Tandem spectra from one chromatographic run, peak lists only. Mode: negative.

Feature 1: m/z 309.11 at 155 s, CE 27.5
264.98 ... 1.00
266.13 ... 0.06

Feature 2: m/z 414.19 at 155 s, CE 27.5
189.98 ... 0.14
294.19 ... 0.03
341.10 ... 0.45
342.12 ... 0.04
353.13 ... 0.28
354.28 ... 0.04
379.07 ... 0.04
396.08 ... 0.22
397.06 ... 1.00
398.13 ... 0.08

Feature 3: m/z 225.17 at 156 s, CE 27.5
80.98 ... 0.18
82.89 ... 1.00
83.96 ... 0.03
125.04 ... 0.08
143.09 ... 0.25
192.04 ... 0.07
207.11 ... 0.60
209.05 ... 0.11

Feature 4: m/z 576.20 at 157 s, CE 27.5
355.11 ... 0.07
397.08 ... 0.04
414.10 ... 0.17
500.15 ... 0.07
517.13 ... 0.19
559.11 ... 1.00
560.20 ... 0.09

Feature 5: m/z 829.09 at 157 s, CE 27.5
341.23 ... 0.03
352.97 ... 0.06
397.30 ... 0.04
414.12 ... 1.00

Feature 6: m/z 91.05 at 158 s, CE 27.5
59.02 ... 0.05
70.98 ... 0.08
88.93 ... 0.04
91.07 ... 1.00

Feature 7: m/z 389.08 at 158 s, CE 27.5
195.11 ... 0.04
245.11 ... 0.08
248.14 ... 0.07
263.07 ... 0.37
264.07 ... 0.06
289.03 ... 0.15
292.15 ... 0.03
307.14 ... 1.00
308.13 ... 0.16
309.09 ... 0.06

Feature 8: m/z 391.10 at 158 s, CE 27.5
246.23 ... 0.08
263.11 ... 0.15
264.14 ... 0.30
271.05 ... 0.13
289.07 ... 0.05
290.11 ... 0.15
307.16 ... 0.36
308.08 ... 1.00
309.07 ... 0.16
310.17 ... 0.06

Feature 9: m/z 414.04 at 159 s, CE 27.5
190.01 ... 0.18
292.98 ... 0.04
294.07 ... 0.05
334.25 ... 0.05
341.11 ... 0.53
353.07 ... 0.34
355.12 ... 0.05
370.18 ... 0.04
396.36 ... 0.28
397.07 ... 1.00

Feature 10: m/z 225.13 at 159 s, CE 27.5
80.94 ... 0.18
82.93 ... 1.00
124.87 ... 0.10
143.07 ... 0.27
191.92 ... 0.05
207.07 ... 0.56
208.36 ... 0.05
209.18 ... 0.16
210.14 ... 0.03

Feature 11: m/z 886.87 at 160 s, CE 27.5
846.72 ... 0.10
855.71 ... 1.00
856.63 ... 0.28
859.72 ... 0.13
862.73 ... 0.06
864.84 ... 0.16
868.68 ... 0.87
869.55 ... 0.39
877.39 ... 0.19
878.09 ... 0.06

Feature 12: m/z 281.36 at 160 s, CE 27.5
159.93 ... 0.13
183.20 ... 0.13
201.21 ... 0.13
231.42 ... 0.15
236.10 ... 0.60
236.99 ... 0.23
238.10 ... 1.00
261.91 ... 0.17
262.92 ... 0.82
263.91 ... 0.13

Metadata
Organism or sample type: Rattus norvegicus
Acquired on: Thermo Q Exactive Orbitrap
Study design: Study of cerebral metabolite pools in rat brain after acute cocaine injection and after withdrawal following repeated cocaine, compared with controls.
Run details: material: brain tissue; method: negative mode, reversed phase C18-PFP; chromatography: Reversed phase; ACE Excel 2 C18-PFP (100 x 2.1mm, 2um)
Data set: Cocaine administration and withdrawal
Repository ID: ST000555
